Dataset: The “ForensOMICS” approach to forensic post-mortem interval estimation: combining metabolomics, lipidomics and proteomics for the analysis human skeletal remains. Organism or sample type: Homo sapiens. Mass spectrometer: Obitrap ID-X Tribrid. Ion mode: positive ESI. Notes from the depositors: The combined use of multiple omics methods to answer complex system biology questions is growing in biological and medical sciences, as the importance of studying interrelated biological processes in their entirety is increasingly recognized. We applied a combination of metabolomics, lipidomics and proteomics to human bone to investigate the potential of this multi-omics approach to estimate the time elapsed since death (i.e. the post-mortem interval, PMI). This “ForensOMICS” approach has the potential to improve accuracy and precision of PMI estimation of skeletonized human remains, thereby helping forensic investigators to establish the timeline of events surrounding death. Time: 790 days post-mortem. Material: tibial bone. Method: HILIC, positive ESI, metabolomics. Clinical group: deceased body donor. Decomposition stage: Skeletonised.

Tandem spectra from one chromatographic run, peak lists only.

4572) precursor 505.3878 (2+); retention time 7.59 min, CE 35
# large (>33%)
173.463
# medium (8-33%)
133.085; 173.454; 656.659; 785.782; 999.293; 953.498; 576.000; 534.618; 151.776; 679.971; 141.028; 164.779
# small (<8%)
117.225; 121.169; 117.268; 112.050

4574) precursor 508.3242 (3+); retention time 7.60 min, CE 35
# large (>33%)
147.359; 177.111; 133.085; 491.429; 147.377; 147.368; 147.349; 173.458; 854.365; 505.799; 273.723; 1313.172; 316.912; 767.576; 147.340; 254.001; 394.754; 173.465; 240.297; 241.551; 171.526; 455.510

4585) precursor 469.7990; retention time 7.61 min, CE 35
# large (>33%)
70.065; 197.040; 355.184; 177.111; 375.793; 123.829; 174.196
# medium (8-33%)
464.469; 82.975

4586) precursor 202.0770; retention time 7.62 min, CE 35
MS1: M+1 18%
# large (>33%)
202.077
# small (<8%)
173.888; 183.022; 58.923; 176.808

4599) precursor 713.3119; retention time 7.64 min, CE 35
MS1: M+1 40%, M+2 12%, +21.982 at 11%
# large (>33%)
136.076
# medium (8-33%)
137.079; 533.245; 458.215; 182.081; 223.108; 448.230; 137.073; 403.171; 89.060; 177.102; 239.103
# small (<8%)
205.097; 476.224; 193.097; 87.044; 430.218; 257.105; 183.212; 133.086; 342.281; 533.829

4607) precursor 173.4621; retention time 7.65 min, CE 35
# large (>33%)
113.070; 114.055; 50.917; 50.079; 92.125; 148.992; 70.976

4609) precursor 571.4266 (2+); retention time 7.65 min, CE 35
# large (>33%)
133.085; 173.461; 147.361; 147.351; 920.955; 147.381; 711.130; 943.446
# medium (8-33%)
147.372; 1060.657; 193.377; 559.290; 147.343; 177.112; 147.332; 147.324; 126.038; 125.741; 136.080; 115.101; 117.728

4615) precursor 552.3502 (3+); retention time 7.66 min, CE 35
# large (>33%)
147.355; 173.463; 177.111; 535.454; 147.365; 766.158; 221.138; 147.374; 1135.583; 147.347; 336.462; 639.795; 461.582; 773.629; 231.243; 1476.980; 237.625; 199.124; 184.187; 173.456; 147.382; 147.338

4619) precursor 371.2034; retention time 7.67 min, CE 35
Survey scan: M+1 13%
# large (>33%)
199.149; 214.092; 225.863; 85.034

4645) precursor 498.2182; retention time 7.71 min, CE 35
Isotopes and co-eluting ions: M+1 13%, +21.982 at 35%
# large (>33%)
70.065; 300.154
# medium (8-33%)
203.101; 181.060; 296.123; 199.071; 453.342; 115.993; 180.226; 136.068; 223.782; 76.096; 142.166; 219.890; 150.099

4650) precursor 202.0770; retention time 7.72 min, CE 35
# large (>33%)
202.077
# small (<8%)
191.774; 62.060; 76.033; 59.893; 60.890

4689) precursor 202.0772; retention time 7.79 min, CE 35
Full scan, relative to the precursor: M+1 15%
# large (>33%)
202.077
# small (<8%)
102.091; 153.809; 106.046; 188.061

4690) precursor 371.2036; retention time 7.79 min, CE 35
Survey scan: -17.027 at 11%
# large (>33%)
371.203; 70.065
# medium (8-33%)
268.262; 366.755; 349.157; 104.053; 97.068; 107.858; 179.983

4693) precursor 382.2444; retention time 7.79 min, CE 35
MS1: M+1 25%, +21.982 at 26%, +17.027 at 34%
# large (>33%)
129.101; 70.065; 127.086; 155.081; 115.075
# medium (8-33%)
209.261; 284.929; 209.084; 362.844; 196.939; 85.042

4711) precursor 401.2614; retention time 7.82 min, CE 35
# large (>33%)
89.059; 133.085; 246.076; 244.786; 311.895; 228.900; 383.240; 240.025

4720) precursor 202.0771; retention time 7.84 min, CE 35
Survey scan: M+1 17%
# large (>33%)
202.077
# small (<8%)
104.077; 52.989; 62.024; 117.013

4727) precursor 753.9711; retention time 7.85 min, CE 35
# large (>33%)
89.059; 133.085; 634.141; 498.585; 254.736; 177.112; 335.204; 267.776; 274.902; 190.839; 112.910

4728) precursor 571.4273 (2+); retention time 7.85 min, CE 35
# large (>33%)
133.085; 173.462; 147.359; 147.350; 147.368; 147.378; 287.893; 1035.505; 358.711; 450.745; 297.647; 245.874; 388.653; 946.257
# medium (8-33%)
429.710; 184.723; 222.175; 147.395; 147.340; 189.135; 200.228; 147.386

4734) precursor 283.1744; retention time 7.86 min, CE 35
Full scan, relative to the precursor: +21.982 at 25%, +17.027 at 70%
# large (>33%)
70.065; 155.081; 127.086; 225.867; 193.950; 104.001; 121.138; 69.929; 69.962
# medium (8-33%)
201.819

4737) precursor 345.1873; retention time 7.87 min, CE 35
# large (>33%)
345.187; 172.107
# medium (8-33%)
296.100; 115.086; 302.285

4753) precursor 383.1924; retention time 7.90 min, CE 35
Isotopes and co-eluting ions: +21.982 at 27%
# large (>33%)
70.065; 185.128
# medium (8-33%)
188.955; 150.176

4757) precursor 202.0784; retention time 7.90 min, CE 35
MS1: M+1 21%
# large (>33%)
202.077
# small (<8%)
129.095; 124.882; 62.059

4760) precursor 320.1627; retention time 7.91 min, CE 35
# large (>33%)
169.133; 86.096; 74.931; 194.987; 66.952; 150.873; 105.895; 242.034; 99.104; 62.066

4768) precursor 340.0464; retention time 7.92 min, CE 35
# large (>33%)
147.353; 147.362; 173.462; 147.372; 147.344; 147.380; 147.326; 276.221; 61.236; 316.720; 83.635; 146.217; 173.592; 147.318; 79.771; 147.335
# medium (8-33%)
94.629; 68.329

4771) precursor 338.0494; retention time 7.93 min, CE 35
# large (>33%)
173.458
# medium (8-33%)
173.472; 87.941; 155.790; 88.649; 185.973; 125.764; 159.328; 157.699; 106.626; 229.820; 130.314; 155.334

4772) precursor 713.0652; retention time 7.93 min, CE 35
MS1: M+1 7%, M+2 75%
# large (>33%)
285.048; 287.045; 283.051; 177.044
# medium (8-33%)
338.051; 179.041; 340.049
# small (<8%)
181.038; 88.064; 289.041; 274.016; 527.068; 168.055; 219.832; 83.014; 101.084

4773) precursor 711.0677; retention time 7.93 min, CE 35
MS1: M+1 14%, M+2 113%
# large (>33%)
285.048; 283.051; 177.044
# medium (8-33%)
338.051; 287.045; 179.041; 336.054; 89.060; 232.044
# small (<8%)
133.086; 581.322; 446.886; 81.888; 412.044; 241.863; 212.910; 125.154; 114.898; 156.943

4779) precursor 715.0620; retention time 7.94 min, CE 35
# large (>33%)
285.048; 287.045; 179.041; 177.044
# medium (8-33%)
340.049; 289.042; 283.051; 181.038; 338.051; 342.045; 677.444; 302.851; 149.148; 492.732
# small (<8%)
111.995; 679.373; 88.999; 125.866; 118.982; 84.063

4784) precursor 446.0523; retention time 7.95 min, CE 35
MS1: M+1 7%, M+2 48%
# large (>33%)
67.095; 89.059; 425.516; 212.878; 270.159; 151.921; 269.802; 402.750; 111.032; 79.870

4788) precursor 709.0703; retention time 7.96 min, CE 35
# large (>33%)
283.051; 285.048; 177.044
# medium (8-33%)
336.055; 338.050; 89.060; 179.040; 348.329; 464.416; 403.043; 132.861; 83.013; 132.885; 489.019; 625.738
